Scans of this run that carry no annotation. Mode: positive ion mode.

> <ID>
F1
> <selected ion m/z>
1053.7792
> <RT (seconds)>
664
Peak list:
309.2128/5
313.0498/4
353.2671/4
353.2938/4
419.2925/5
454.2882/5
721.5366/5
1051.7054/5
1051.7930/6
1053.7789/100

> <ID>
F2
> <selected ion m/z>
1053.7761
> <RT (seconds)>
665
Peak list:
189.1775/35
225.1994/34
309.2716/100
318.8211/35
349.2090/36
623.4229/40
919.7036/45
983.7249/57
1050.7531/58
1051.8383/40

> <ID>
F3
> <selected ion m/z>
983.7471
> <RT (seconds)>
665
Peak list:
173.1331/7
259.1649/7
283.8830/6
414.3771/6
418.9929/6
578.4928/6
917.7352/7
919.7177/6
979.8286/7
983.7431/100

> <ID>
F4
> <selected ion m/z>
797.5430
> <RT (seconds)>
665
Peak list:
158.9672/14
186.0585/15
195.0107/100
224.9954/15
227.9572/13
233.0657/15
266.2361/12
603.5339/42
794.5208/12
797.5399/23

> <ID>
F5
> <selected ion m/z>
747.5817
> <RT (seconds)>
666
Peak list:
105.0157/7
464.1997/8
523.3171/12
591.4957/7
593.5087/7
635.4385/13
636.4365/7
744.5787/9
745.5467/27
747.5760/100

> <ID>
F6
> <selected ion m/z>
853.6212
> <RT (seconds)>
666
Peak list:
105.0748/17
129.9911/13
216.9164/21
266.2210/13
719.5494/52
720.5451/16
820.6621/13
850.6647/13
851.6113/32
853.6201/100

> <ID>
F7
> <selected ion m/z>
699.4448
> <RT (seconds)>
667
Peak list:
120.9631/35
123.1092/35
129.9914/100
137.0675/40
164.0170/72
236.1447/50
315.0944/37
558.4953/38
587.5157/51
591.5067/57

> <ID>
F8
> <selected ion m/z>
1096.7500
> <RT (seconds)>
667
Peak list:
179.1820/12
241.0312/10
352.1526/10
458.9330/12
591.5185/10
767.0348/11
774.0227/11
842.5410/10
899.6999/11
1096.7451/100

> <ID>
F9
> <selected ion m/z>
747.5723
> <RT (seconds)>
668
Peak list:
194.9983/8
210.0251/9
523.2967/10
633.4537/8
635.4347/11
636.4458/9
636.4743/8
743.6097/9
745.5482/22
747.5693/100

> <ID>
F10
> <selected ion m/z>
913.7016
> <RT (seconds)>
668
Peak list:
237.0163/4
275.0590/5
283.2639/9
487.3527/4
599.5093/4
847.6415/5
882.6091/4
909.7590/5
911.7281/8
913.7076/100

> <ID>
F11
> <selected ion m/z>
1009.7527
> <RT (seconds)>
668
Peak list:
304.9718/2
309.2777/12
310.2789/7
335.1530/2
425.0162/2
745.5248/2
875.7836/2
877.7330/2
1005.7338/2
1009.7584/100

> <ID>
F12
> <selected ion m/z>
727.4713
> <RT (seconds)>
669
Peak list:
141.1585/17
156.9864/19
158.9566/14
195.0058/15
591.4995/100
592.4968/65
592.5486/27
685.4079/16
724.8234/16
725.4861/20

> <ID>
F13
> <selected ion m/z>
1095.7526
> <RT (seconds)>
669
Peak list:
107.9575/10
121.0620/11
158.9587/8
263.0903/9
528.4551/8
591.5044/18
743.5684/8
942.5684/8
1093.7930/8
1095.7573/100

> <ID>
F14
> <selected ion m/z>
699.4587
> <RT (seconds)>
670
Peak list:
95.0862/43
167.9927/42
309.1425/51
535.4662/44
536.5078/38
557.4586/51
558.4604/49
591.4924/100
655.4218/40
697.4019/48

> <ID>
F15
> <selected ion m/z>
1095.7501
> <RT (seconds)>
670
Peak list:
174.9532/10
226.9488/11
234.0224/10
309.2724/15
310.2961/10
356.9673/9
452.1542/9
920.7059/10
965.8987/10
1095.7657/100

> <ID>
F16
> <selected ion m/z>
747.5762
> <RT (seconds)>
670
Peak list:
195.0037/15
215.1512/8
633.4356/13
634.4478/13
635.4733/17
636.4764/9
725.8442/13
745.4707/9
745.5680/65
747.5786/100

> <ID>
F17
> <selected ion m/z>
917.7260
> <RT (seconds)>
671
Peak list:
245.2371/8
384.3401/8
405.3003/8
638.4961/8
725.4868/11
853.6104/9
914.7036/13
915.6979/10
916.1996/8
917.7240/100

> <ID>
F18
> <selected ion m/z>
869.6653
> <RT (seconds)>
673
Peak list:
117.9598/3
193.0454/4
243.1103/4
283.2706/7
742.9584/4
786.4811/3
806.5408/3
866.7612/3
867.6803/7
869.6756/100

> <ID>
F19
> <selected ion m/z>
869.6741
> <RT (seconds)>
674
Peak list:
245.0374/5
432.3452/6
699.4746/5
702.5709/5
737.1218/5
825.5930/5
867.5406/7
867.6048/14
867.7155/12
869.6768/100

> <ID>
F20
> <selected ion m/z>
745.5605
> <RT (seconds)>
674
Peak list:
243.0733/50
279.2541/57
521.3128/88
551.7721/42
633.4351/100
633.4825/50
635.4221/71
701.4584/80
743.5218/41
743.5759/71

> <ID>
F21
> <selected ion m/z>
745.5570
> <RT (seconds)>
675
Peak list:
172.9841/28
344.2284/28
505.4675/31
507.4115/28
633.3629/47
633.4197/100
635.4478/44
700.4569/41
701.4648/39
743.5012/43

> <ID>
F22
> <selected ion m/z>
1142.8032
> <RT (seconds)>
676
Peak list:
216.9207/19
313.2801/14
467.7715/15
477.2646/15
538.2169/15
582.1306/15
705.3499/16
1078.2864/18
1140.7965/23
1142.8015/100

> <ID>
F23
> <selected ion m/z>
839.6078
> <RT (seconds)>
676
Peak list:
109.0975/6
141.1267/7
172.0064/6
193.0807/5
379.7683/6
605.4990/5
709.4158/6
837.4986/8
837.5669/7
839.6055/100

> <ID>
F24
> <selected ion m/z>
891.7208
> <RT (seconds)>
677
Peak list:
262.9950/11
283.2654/100
284.2687/20
309.2789/73
310.2811/22
315.2228/11
820.5331/11
823.5020/25
853.6393/39
891.7177/68

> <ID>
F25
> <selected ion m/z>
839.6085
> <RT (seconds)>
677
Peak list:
170.1035/7
202.0177/7
217.1070/6
320.2458/7
551.4378/6
761.6039/8
836.2874/6
837.5084/16
837.5930/15
839.6133/100

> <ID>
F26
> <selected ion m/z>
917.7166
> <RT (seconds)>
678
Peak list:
226.9531/5
263.2514/5
309.2786/74
310.2798/16
319.2252/14
637.4758/18
639.4885/11
851.6437/5
915.7011/5
917.7170/100

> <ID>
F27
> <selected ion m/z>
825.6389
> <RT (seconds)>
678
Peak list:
140.0514/4
185.0961/3
240.9710/5
506.9732/4
515.3246/4
591.5294/4
655.5305/4
700.4623/6
736.7929/3
825.6462/100

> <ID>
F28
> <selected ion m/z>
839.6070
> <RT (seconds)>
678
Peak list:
217.1051/6
250.9424/6
272.9659/7
424.2738/6
485.2440/8
592.5161/8
692.5699/6
837.5067/17
837.6214/12
839.6017/100

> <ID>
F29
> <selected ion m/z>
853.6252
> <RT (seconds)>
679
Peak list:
178.1387/6
182.1902/5
350.9929/5
486.2637/4
716.6009/4
766.5240/4
850.1818/5
851.6607/100
851.8668/4
853.6208/82

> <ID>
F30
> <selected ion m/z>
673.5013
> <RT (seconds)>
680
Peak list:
107.9650/10
164.0056/13
431.1886/10
531.2980/13
540.3484/11
605.4937/100
606.4460/12
606.5125/53
671.5148/10
673.4958/9

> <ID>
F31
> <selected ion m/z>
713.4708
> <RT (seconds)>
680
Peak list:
120.9621/9
129.9868/11
219.1749/11
237.2200/11
301.1324/14
318.2064/10
319.2123/14
629.3724/9
711.4527/16
713.4701/100

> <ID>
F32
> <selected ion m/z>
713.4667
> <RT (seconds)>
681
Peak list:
132.9942/14
161.1267/11
214.1683/15
227.0676/13
345.1785/11
643.5170/12
710.4075/14
711.2986/11
711.4549/15
713.4631/100

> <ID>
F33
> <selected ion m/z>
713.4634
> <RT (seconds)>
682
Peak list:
164.0110/12
173.1291/12
199.0686/12
317.1993/21
392.2203/17
562.5212/14
629.3716/12
711.4196/12
711.4838/13
713.4601/100

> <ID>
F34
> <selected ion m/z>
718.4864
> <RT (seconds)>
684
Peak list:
101.0669/78
265.0732/40
297.1798/42
302.3469/43
336.2337/55
581.2692/45
714.4830/42
715.4835/99
716.9596/48
718.4916/100

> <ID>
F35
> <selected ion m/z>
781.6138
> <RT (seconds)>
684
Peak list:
156.9799/19
195.0002/100
265.2200/16
589.5447/29
611.4834/24
658.4606/17
713.4551/33
714.4717/20
779.5156/23
779.5967/19

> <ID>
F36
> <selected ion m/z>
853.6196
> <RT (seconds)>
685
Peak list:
129.9876/8
290.1248/7
324.9253/8
605.5215/8
714.4636/10
731.0194/7
752.1053/7
851.5583/13
851.6532/86
853.6205/100

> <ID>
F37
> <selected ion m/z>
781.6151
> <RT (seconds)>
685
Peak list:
176.9919/12
193.0331/6
195.0013/54
217.1043/7
265.2488/8
606.5021/6
713.4751/15
714.4769/10
779.4982/6
781.6063/100

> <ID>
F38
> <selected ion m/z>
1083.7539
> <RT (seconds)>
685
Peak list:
226.9499/16
268.0274/12
411.1816/11
433.0288/11
624.2471/11
688.4644/11
792.9374/11
916.6896/10
942.9525/10
1083.7570/100

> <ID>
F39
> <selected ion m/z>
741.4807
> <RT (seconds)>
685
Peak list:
134.9988/9
195.0056/13
587.5563/8
588.5459/14
605.5156/100
606.5188/27
641.5012/11
699.4434/10
700.4407/16
700.4880/8

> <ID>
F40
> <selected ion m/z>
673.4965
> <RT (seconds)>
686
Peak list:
301.2234/8
330.2429/6
587.5864/6
605.5003/100
605.6364/6
606.4689/27
606.5121/29
607.4785/17
607.5662/6
670.7322/7

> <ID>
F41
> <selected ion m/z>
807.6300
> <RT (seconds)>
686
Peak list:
136.1085/2
158.9593/9
167.9939/2
226.9566/5
242.2756/2
605.5114/6
606.5059/2
805.3943/2
805.5059/5
807.6274/100

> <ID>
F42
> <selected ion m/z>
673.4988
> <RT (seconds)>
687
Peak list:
115.9652/5
301.2384/6
587.5358/7
605.5217/100
605.6175/7
606.4541/15
606.5298/39
607.5298/9
670.6096/6
671.4680/6

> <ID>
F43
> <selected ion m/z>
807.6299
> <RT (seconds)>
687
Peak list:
112.1235/3
158.9665/4
175.0310/2
192.0003/2
198.9655/3
226.9436/7
228.0701/3
587.5509/4
605.5148/3
807.6271/100

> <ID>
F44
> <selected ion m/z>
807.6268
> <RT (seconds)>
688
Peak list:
158.9638/2
158.9987/2
198.9575/6
386.1756/2
587.5813/2
589.5412/4
741.8494/2
803.2710/2
805.5267/5
807.6318/100

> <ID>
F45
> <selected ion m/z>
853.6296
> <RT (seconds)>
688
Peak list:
184.9814/7
215.1959/6
243.0205/6
588.5684/8
714.4849/12
720.4493/8
810.6952/7
851.5569/7
851.6580/83
853.6201/100

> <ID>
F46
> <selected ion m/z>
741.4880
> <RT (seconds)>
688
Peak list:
109.1005/18
178.9790/13
203.1951/13
587.5466/21
588.5351/19
605.5079/100
606.5212/37
692.4698/17
737.6439/14
739.4921/13

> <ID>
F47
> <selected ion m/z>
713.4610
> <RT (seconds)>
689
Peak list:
129.9934/2
135.0114/4
271.0932/3
353.1399/3
417.2389/2
587.5428/4
587.5754/3
647.5860/2
711.4388/3
713.4560/100

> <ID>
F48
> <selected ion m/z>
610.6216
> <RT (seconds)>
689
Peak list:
282.2778/100
283.2816/21
299.3067/29
309.3259/33
310.3063/98
311.2724/12
327.3342/67
328.3386/13
565.5469/26
609.0776/21

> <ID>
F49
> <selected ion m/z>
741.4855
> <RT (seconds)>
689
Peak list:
124.9359/11
150.1461/14
158.9494/11
158.9625/15
240.9718/11
605.5055/100
606.5209/20
699.4554/15
737.5884/12
741.4943/16

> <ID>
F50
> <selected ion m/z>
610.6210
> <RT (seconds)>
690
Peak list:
281.2914/18
282.2423/13
282.2771/100
299.3029/23
309.3202/30
310.2626/11
310.3143/94
311.3099/26
327.3282/33
508.3701/13

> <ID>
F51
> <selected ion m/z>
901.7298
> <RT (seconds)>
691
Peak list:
187.0026/12
204.9824/14
277.1859/14
372.9583/11
621.5040/16
884.7480/12
898.6863/13
898.7517/15
899.7646/21
901.7350/100

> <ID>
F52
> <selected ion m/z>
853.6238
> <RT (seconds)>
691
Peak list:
112.1155/8
115.9671/4
173.1288/4
346.1553/4
713.4877/6
714.4691/9
850.6060/4
851.5836/8
851.6470/10
853.6272/100

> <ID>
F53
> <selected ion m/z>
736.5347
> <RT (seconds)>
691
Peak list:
173.0772/22
328.9682/22
454.2134/17
565.3423/54
566.3416/24
579.5251/22
580.3788/19
691.4846/100
692.5003/41
733.6148/19

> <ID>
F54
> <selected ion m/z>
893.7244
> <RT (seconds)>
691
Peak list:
317.2085/34
370.2197/12
639.4931/13
825.0097/13
851.6040/25
853.6204/61
854.6238/39
855.6096/27
891.7238/43
893.7147/100

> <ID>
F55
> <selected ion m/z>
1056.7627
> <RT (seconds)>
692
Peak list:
158.9614/19
162.1029/14
226.9467/44
416.1730/14
903.7617/14
917.7285/20
919.7138/20
1054.7327/44
1054.7815/22
1056.7708/100

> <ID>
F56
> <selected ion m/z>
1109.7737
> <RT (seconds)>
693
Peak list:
149.1006/13
226.9524/41
227.1211/12
254.9753/12
532.2028/13
714.4744/16
730.5643/12
756.5765/11
1107.7930/20
1109.7755/100

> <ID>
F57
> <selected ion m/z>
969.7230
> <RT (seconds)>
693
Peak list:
198.9830/14
447.1435/13
599.4938/14
621.5065/18
901.7471/100
902.7437/55
903.6811/21
903.7464/46
904.7471/13
965.7180/13

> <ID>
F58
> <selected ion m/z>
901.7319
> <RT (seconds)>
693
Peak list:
199.0011/54
295.2642/61
309.2692/100
409.2837/53
599.5076/70
602.5281/61
621.4779/81
657.1249/53
837.5804/55
838.7146/65

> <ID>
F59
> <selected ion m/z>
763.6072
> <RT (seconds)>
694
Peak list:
194.9930/6
469.3910/5
625.5182/5
699.5501/4
723.4432/5
731.5214/5
746.9358/6
761.5657/5
761.6108/6
763.6132/100

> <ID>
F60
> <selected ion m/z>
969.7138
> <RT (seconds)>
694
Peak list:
190.1482/18
621.4794/22
720.4515/16
829.6782/22
901.7339/100
902.7427/87
903.7501/72
905.8132/17
967.6987/16
967.7436/18

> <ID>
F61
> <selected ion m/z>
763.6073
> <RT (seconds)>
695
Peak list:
95.0813/6
137.1071/3
194.9952/3
313.2810/3
691.4775/3
703.4682/4
706.5115/4
715.4211/3
725.4615/4
763.6057/100

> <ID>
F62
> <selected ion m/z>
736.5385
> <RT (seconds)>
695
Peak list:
327.0793/12
439.2094/21
453.2213/19
565.3423/44
566.3312/24
579.3484/15
691.4796/100
692.4855/30
693.4803/18
734.6669/18

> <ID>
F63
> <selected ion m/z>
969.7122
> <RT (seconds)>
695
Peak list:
303.2398/11
341.2966/12
901.6557/12
901.7341/100
902.7397/53
903.7495/44
904.7654/30
939.2014/13
967.5948/13
967.8093/13

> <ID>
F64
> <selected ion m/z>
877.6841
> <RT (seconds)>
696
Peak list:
175.0367/35
212.0757/21
226.9593/21
579.3707/23
705.4855/52
706.5124/34
831.6484/22
839.6133/76
840.5578/21
877.6813/100

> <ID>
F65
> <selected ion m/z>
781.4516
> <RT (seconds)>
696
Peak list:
158.9636/10
195.0006/75
198.9813/10
337.1684/9
589.5117/18
713.4570/100
714.4616/49
777.5222/12
778.1923/11
779.4718/12

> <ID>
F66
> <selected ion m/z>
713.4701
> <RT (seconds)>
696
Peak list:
282.2826/1
413.2787/1
505.3369/1
549.4827/1
564.4797/1
642.4406/1
696.7081/1
703.1609/1
711.4444/2
713.4700/100

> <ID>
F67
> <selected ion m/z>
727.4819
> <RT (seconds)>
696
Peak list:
207.0968/26
233.1898/33
252.2445/29
315.0779/26
592.6588/30
685.4289/40
724.4667/25
725.1672/53
725.4727/100
725.8380/58

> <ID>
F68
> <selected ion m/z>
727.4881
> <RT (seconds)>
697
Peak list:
159.0983/5
306.8991/4
329.0805/6
438.2831/5
685.4506/7
724.8588/11
725.4711/28
725.5229/5
725.8286/9
727.4810/100

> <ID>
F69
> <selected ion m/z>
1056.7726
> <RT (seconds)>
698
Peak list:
175.0323/14
226.9537/21
340.1848/9
713.4760/10
917.7184/21
918.7140/11
996.7341/12
1001.7013/11
1054.7515/29
1056.7671/100

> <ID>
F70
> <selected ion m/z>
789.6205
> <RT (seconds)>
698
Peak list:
101.0680/3
133.0795/1
184.0740/2
271.2458/1
513.4064/2
722.6212/2
723.6179/2
786.9999/2
788.0844/2
789.6221/100

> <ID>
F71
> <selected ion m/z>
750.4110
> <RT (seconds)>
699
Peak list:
579.3649/5
691.4939/9
692.4937/5
705.5093/4
709.3867/100
710.3926/43
711.3855/66
712.3962/18
713.4094/4
713.4777/19

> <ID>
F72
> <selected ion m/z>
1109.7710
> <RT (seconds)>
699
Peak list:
130.0072/7
158.9611/13
159.0011/7
226.9482/17
373.2617/6
435.1896/6
714.4713/6
804.3921/6
903.7337/8
1109.7750/100

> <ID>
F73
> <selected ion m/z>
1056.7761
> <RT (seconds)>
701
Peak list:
154.1263/22
176.0686/25
225.0440/21
226.9511/33
273.1154/21
901.7355/25
917.7051/29
918.7426/26
1054.7344/35
1056.7831/100

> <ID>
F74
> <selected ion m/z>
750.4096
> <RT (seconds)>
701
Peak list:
453.2176/11
691.5001/12
692.4932/8
705.4855/11
706.4748/7
709.3763/100
710.3782/42
711.3824/41
712.3755/15
713.4556/50

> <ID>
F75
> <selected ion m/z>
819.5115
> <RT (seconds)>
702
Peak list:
125.0902/23
176.9860/19
198.9733/46
344.1448/24
370.2118/15
381.0174/15
603.5319/15
713.4973/19
749.2767/20
819.5101/100

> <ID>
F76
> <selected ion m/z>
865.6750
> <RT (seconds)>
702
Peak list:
173.0784/30
175.9928/20
583.2657/20
631.5338/20
727.4902/62
728.4885/59
744.8828/22
821.5119/20
825.6128/23
865.6826/100

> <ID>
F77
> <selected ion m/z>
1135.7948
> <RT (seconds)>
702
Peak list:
216.9189/9
233.9744/10
278.9364/13
515.2470/10
563.5159/10
860.4761/10
873.0360/11
902.7476/14
1101.7308/10
1135.7938/100

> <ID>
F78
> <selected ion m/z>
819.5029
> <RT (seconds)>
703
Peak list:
113.0835/15
147.1150/14
163.1608/19
191.1955/16
198.9509/24
198.9746/79
357.2280/14
387.3049/16
449.2047/15
819.5067/100

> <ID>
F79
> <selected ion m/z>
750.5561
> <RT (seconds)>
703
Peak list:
453.2260/25
579.3647/26
691.4808/28
705.5096/31
706.4985/21
709.3828/38
710.3868/16
711.3707/29
713.4640/100
748.7644/10

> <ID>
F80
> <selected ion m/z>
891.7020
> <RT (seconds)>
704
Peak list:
181.0801/13
271.0989/11
317.2013/24
705.5032/19
823.6757/12
831.6431/11
853.5214/12
853.6155/29
854.6243/23
891.6912/100

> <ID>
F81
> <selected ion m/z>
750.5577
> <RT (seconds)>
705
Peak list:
579.3486/34
691.4967/22
692.5059/15
705.4941/100
706.5245/24
707.4948/15
709.3893/30
713.4711/78
714.4724/14
747.5963/22

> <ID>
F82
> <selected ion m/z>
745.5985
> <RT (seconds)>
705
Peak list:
167.9875/9
238.9708/8
282.2746/9
294.2719/8
409.2761/8
577.5074/9
672.4419/8
705.5252/8
743.6831/12
745.5958/100

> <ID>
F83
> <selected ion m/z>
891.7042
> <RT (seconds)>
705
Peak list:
226.9545/22
317.2131/14
635.4711/24
636.4674/19
705.4988/15
778.5952/14
819.5303/17
853.6353/58
854.6318/21
891.7036/100

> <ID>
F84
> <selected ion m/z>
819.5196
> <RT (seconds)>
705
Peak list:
124.0917/28
125.0837/23
155.1353/21
198.9687/49
203.1749/15
228.1480/20
327.2240/15
603.5710/17
816.6475/24
819.5113/100

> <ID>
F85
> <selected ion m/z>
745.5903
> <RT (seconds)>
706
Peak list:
157.0963/100
185.9984/94
254.9841/94
271.0891/82
463.4016/78
569.2507/78
620.1650/82
666.3851/86
705.5220/94
725.1632/84

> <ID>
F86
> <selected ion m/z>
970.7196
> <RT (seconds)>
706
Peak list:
621.4852/21
727.4756/29
900.7611/26
901.7289/100
902.7217/67
903.7505/88
904.7573/31
967.6379/43
967.7587/22
968.7130/23

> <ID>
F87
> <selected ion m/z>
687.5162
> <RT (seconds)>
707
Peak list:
95.0866/9
120.9667/15
164.0039/28
193.1852/9
419.2139/9
523.4738/13
545.4647/9
619.5184/100
620.5251/50
643.4285/9

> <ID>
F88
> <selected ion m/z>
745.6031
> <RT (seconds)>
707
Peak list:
151.0025/6
195.0034/6
389.2665/7
554.3958/7
579.3325/7
602.9545/6
703.5015/10
705.5024/8
742.4407/6
745.6020/100

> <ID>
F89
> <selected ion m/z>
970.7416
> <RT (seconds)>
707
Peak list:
600.5156/24
621.4709/28
839.6077/16
901.7383/84
902.7276/25
903.7351/46
904.7661/25
967.7747/20
968.7224/29
970.7429/100

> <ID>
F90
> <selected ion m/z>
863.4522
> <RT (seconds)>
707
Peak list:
158.9873/11
691.4764/20
713.4719/19
725.4854/16
727.4698/100
728.4751/43
794.4913/13
817.6054/15
848.8549/11
860.6349/16

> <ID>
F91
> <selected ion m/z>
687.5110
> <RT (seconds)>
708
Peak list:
164.0071/31
165.0146/12
317.1940/12
523.4747/16
545.4528/20
619.5303/100
620.5328/40
621.5412/12
685.4190/12
685.4568/16

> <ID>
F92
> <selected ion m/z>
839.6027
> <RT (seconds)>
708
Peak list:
101.0686/11
145.0128/10
244.1082/9
619.5283/9
727.5563/9
735.6853/11
754.9937/9
837.3445/11
837.5728/11
839.6052/100

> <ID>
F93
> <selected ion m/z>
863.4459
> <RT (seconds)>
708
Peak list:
162.1084/7
173.0787/9
176.0071/8
194.1529/7
725.4651/7
727.4805/100
728.5062/28
729.4745/8
793.4705/6
860.6912/6

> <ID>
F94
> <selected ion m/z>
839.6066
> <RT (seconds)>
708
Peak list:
112.0841/5
132.9856/6
137.0798/6
204.9885/5
261.1117/5
410.2475/5
697.0610/4
765.3793/5
837.5998/8
839.6048/100

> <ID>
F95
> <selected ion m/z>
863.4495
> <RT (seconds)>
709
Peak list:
158.1548/5
165.1142/6
175.0900/6
234.1174/6
297.2664/5
496.2996/5
727.3536/5
727.4688/100
728.4734/30
729.4732/6

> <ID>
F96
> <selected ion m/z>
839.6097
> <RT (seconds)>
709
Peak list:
125.0881/78
193.0524/80
469.2440/85
601.0390/98
605.5297/84
675.5422/86
704.6488/98
769.3497/74
803.5612/87
836.5684/100

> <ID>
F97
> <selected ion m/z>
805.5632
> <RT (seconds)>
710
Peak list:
101.0536/25
101.0719/100
198.9769/67
227.1995/12
327.2132/12
736.4569/13
736.8981/19
802.8787/16
803.2054/14
803.4488/13

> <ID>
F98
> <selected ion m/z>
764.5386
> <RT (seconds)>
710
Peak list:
453.2210/19
579.3680/12
580.3740/10
705.4775/21
705.5248/16
706.5244/17
725.4712/10
727.4821/100
728.4662/13
744.8627/8

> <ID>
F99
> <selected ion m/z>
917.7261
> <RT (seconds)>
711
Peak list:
158.9546/25
217.1026/46
317.2392/21
625.7734/22
635.4693/31
637.4896/29
727.5120/37
851.6112/25
853.6552/23
917.7190/100

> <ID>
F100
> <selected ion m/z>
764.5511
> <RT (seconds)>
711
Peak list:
328.0767/6
453.2181/13
545.1658/6
579.3699/20
580.3677/13
705.5136/29
706.5095/22
725.4771/15
727.4899/100
728.4666/7

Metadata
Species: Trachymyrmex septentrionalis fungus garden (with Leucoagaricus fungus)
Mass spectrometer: maXis
Material: fungus garden
Extract: dichloromethane-methanol 2:1
Latitude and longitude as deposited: 33.01 N, 81.90 W
Health: healthy
Method: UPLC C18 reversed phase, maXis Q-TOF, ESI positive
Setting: Georgia (colony collection site)
Data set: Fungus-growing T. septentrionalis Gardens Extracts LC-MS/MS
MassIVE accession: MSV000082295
